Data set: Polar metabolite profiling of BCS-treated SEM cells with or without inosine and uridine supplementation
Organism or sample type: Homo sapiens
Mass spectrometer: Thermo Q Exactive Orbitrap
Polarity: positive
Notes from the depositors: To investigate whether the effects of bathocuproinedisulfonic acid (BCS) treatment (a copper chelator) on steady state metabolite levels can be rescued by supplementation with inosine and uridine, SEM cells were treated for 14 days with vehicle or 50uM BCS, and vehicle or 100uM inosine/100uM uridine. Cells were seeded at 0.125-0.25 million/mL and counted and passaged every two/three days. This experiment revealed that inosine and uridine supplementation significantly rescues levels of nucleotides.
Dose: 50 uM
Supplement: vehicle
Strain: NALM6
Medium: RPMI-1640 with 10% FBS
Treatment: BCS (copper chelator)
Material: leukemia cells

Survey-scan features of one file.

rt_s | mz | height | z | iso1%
413 | 212.059 | 1.8e5 | - | -
413 | 393.102 | 1.4e5 | - | -
413 | 371.315 | 1.1e5 | - | -
413 | 370.134 | 1.1e5 | - | -
414 | 213.016 | 5.9e5 | - | -
414 | 332.075 | 4.0e5 | - | -
414 | 192.040 | 3.0e5 | - | -
414 | 155.045 | 3.0e5 | - | -
414 | 667.134 | 2.5e5 | - | -
414 | 201.039 | 1.5e5 | - | -
414 | 424.108 | 1.4e5 | - | -
414 | 340.987 | 1.3e5 | - | -
414 | 266.104 | 1.2e5 | - | -
414 | 306.111 | 1.2e5 | - | -
414 | 413.062 | 1.2e5 | - | -
415 | 305.001 | 4.6e5 | - | -
415 | 288.119 | 4.1e5 | - | -
415 | 790.621 | 3.3e5 | - | -
415 | 259.092 | 2.3e5 | - | -
415 | 217.071 | 2.2e5 | - | -
415 | 192.058 | 2.2e5 | - | -
415 | 284.097 | 2.1e5 | - | -
415 | 322.009 | 2.0e5 | - | -
415 | 150.027 | 2.0e5 | - | -
415 | 84.509 | 2.0e5 | - | -
415 | 318.129 | 1.9e5 | - | -
415 | 364.135 | 1.5e5 | - | -
415 | 329.145 | 1.0e5 | - | -
417 | 438.100 | 5.9e5 | - | -
417 | 703.573 | 5.7e5 | - | -
417 | 298.093 | 5.5e5 | - | -
417 | 300.994 | 5.0e5 | - | -
417 | 260.076 | 4.9e5 | - | -
417 | 236.150 | 4.2e5 | - | -
417 | 164.995 | 3.1e5 | - | -
417 | 763.598 | 2.5e5 | - | -
417 | 89.035 | 2.3e5 | - | -
417 | 216.087 | 2.2e5 | - | -
417 | 218.066 | 2.0e5 | - | -
417 | 231.145 | 1.8e5 | - | -
417 | 398.129 | 1.7e5 | - | -
417 | 187.071 | 1.5e5 | - | -
417 | 386.129 | 1.4e5 | - | -
417 | 234.998 | 1.2e5 | - | -
418 | 236.076 | 8.3e5 | - | -
418 | 173.056 | 7.0e5 | - | -
418 | 164.055 | 4.9e5 | - | -
418 | 231.050 | 4.2e5 | - | -
418 | 813.682 | 2.7e5 | - | -
418 | 190.071 | 2.6e5 | - | -
418 | 366.139 | 2.4e5 | - | -
418 | 209.003 | 1.7e5 | - | -
418 | 71.939 | 1.5e5 | - | -
418 | 72.044 | 1.4e5 | - | -
418 | 330.103 | 1.4e5 | - | -
419 | 84.044 | 7.5e5 | - | -
419 | 293.097 | 7.4e5 | - | -
419 | 276.071 | 6.7e5 | - | -
419 | 326.088 | 5.2e5 | - | -
419 | 322.106 | 4.7e5 | - | -
419 | 331.044 | 4.1e5 | - | -
419 | 248.076 | 3.7e5 | - | -
419 | 354.140 | 3.6e5 | - | -
419 | 156.077 | 3.1e5 | - | -
419 | 472.110 | 2.5e5 | - | -
419 | 229.957 | 2.2e5 | - | -
419 | 213.039 | 1.9e5 | - | -
419 | 113.023 | 1.6e5 | - | -
419 | 445.382 | 1.5e5 | - | -
419 | 168.077 | 1.5e5 | - | -
419 | 769.554 | 1.4e5 | - | -
419 | 229.082 | 1.2e5 | - | -
419 | 408.113 | 1.2e5 | - | -
419 | 168.065 | 1.1e5 | - | -
419 | 273.000 | 9.5e4 | - | -
420 | 249.060 | 5.0e5 | - | -
420 | 271.042 | 4.0e5 | - | -
420 | 303.049 | 3.2e5 | - | -
420 | 116.067 | 2.8e5 | - | -
420 | 704.577 | 2.4e5 | - | -
420 | 311.108 | 2.0e5 | - | -
420 | 399.088 | 1.9e5 | - | -
420 | 211.169 | 1.8e5 | - | -
420 | 380.118 | 1.7e5 | - | -
420 | 196.060 | 1.5e5 | - | -
420 | 368.118 | 1.4e5 | - | -
420 | 362.107 | 1.3e5 | - | -
420 | 246.061 | 1.3e5 | - | -
420 | 126.066 | 1.2e5 | - | -
420 | 297.097 | 1.2e5 | - | -
421 | 454.119 | 4.2e5 | - | -
421 | 251.095 | 3.0e5 | - | -
421 | 794.603 | 2.1e5 | - | -
421 | 122.077 | 1.8e5 | - | -
421 | 500.105 | 1.4e5 | - | -
421 | 150.112 | 1.2e5 | - | -
422 | 401.214 | 3.3e5 | - | -
422 | 191.980 | 1.7e5 | - | -
422 | 239.066 | 1.4e5 | - | -
422 | 290.269 | 1.4e5 | - | -
422 | 193.047 | 1.3e5 | - | -
424 | 192.041 | 3.4e5 | - | -
424 | 744.589 | 2.0e5 | - | -
424 | 160.060 | 1.9e5 | - | -
424 | 814.686 | 1.6e5 | - | -
424 | 176.055 | 1.4e5 | - | -
424 | 344.135 | 1.3e5 | - | -
425 | 354.083 | 8.6e5 | - | -
425 | 278.087 | 6.1e5 | - | -
425 | 210.061 | 4.9e5 | - | -
425 | 282.118 | 3.8e5 | - | -
425 | 196.073 | 3.2e5 | - | -
425 | 359.039 | 3.1e5 | - | -
425 | 264.107 | 2.6e5 | - | -
425 | 171.040 | 2.3e5 | - | -
425 | 258.060 | 1.9e5 | - | -
425 | 221.077 | 1.7e5 | - | -
425 | 202.180 | 1.7e5 | - | -
425 | 291.082 | 1.5e5 | - | -
425 | 403.085 | 1.4e5 | - | -
425 | 548.504 | 1.2e5 | - | -
426 | 191.066 | 5.9e5 | - | -
426 | 138.076 | 2.4e5 | - | -
426 | 230.113 | 1.8e5 | - | -
426 | 518.152 | 1.7e5 | - | -
426 | 192.123 | 1.7e5 | - | -
426 | 152.047 | 1.6e5 | - | -
426 | 314.146 | 1.6e5 | - | -
426 | 230.006 | 1.3e5 | - | -
426 | 245.076 | 1.2e5 | - | -
426 | 720.587 | 1.1e5 | - | -
427 | 171.113 | 9.6e5 | - | -
427 | 397.073 | 4.4e5 | - | -
427 | 348.139 | 3.5e5 | - | -
427 | 357.081 | 2.8e5 | - | -
427 | 352.123 | 2.2e5 | - | -
427 | 162.076 | 2.0e5 | - | -
427 | 775.602 | 1.6e5 | - | -
427 | 219.057 | 1.5e5 | - | -
427 | 294.116 | 1.2e5 | - | -
428 | 202.035 | 9.5e5 | - | -
428 | 252.144 | 7.4e5 | 1 | 15
428 | 265.103 | 7.3e5 | - | -
428 | 247.093 | 7.0e5 | - | -
428 | 231.097 | 6.0e5 | - | -
428 | 146.081 | 3.8e5 | - | -
428 | 563.110 | 2.8e5 | - | -
428 | 319.076 | 2.5e5 | - | -
428 | 321.092 | 2.4e5 | - | -
428 | 263.087 | 2.4e5 | - | -
428 | 102.091 | 1.9e5 | - | -
428 | 242.065 | 1.6e5 | - | -
428 | 213.087 | 1.5e5 | - | -
428 | 154.050 | 1.5e5 | - | -
428 | 104.110 | 1.3e5 | - | -
428 | 118.065 | 1.3e5 | - | -
428 | 195.061 | 1.2e5 | - | -
428 | 126.055 | 1.2e5 | - | -
428 | 142.123 | 1.1e5 | - | -
428 | 228.053 | 1.1e5 | - | -
429 | 227.183 | 3.2e5 | - | -
429 | 209.154 | 1.7e5 | - | -
429 | 230.175 | 1.3e5 | - | -
429 | 144.138 | 1.2e5 | - | -
430 | 349.090 | 2.8e5 | - | -
430 | 204.044 | 2.3e5 | - | -
430 | 234.077 | 2.0e5 | - | -
430 | 231.030 | 1.5e5 | - | -
430 | 796.617 | 1.0e5 | - | -
432 | 214.032 | 8.3e5 | - | -
432 | 180.087 | 2.8e5 | - | -
432 | 316.063 | 1.8e5 | - | -
432 | 176.092 | 1.5e5 | - | -
432 | 184.060 | 1.3e5 | - | -
433 | 277.102 | 3.2e5 | - | -
433 | 187.108 | 2.6e5 | - | -
433 | 194.102 | 2.4e5 | - | -
434 | 212.066 | 3.4e5 | - | -
434 | 178.071 | 2.9e5 | - | -
434 | 375.198 | 2.5e5 | - | -
434 | 142.050 | 2.5e5 | - | -
434 | 229.118 | 2.1e5 | - | -
434 | 304.065 | 1.4e5 | - | -
435 | 202.071 | 6.7e5 | - | -
435 | 220.081 | 5.7e5 | - | -
435 | 174.088 | 3.3e5 | - | -
435 | 146.980 | 2.9e5 | - | -
435 | 303.068 | 2.8e5 | - | -
435 | 314.084 | 2.3e5 | - | -
435 | 175.043 | 2.2e5 | - | -
435 | 405.100 | 1.8e5 | - | -
435 | 124.039 | 1.5e5 | - | -
435 | 168.069 | 1.1e5 | - | -
436 | 144.982 | 7.9e5 | - | -
436 | 124.999 | 5.0e5 | - | -
436 | 332.146 | 3.4e5 | - | -
436 | 205.118 | 3.2e5 | - | -
436 | 219.134 | 1.8e5 | - | -
436 | 208.081 | 1.8e5 | - | -
436 | 123.040 | 1.8e5 | - | -
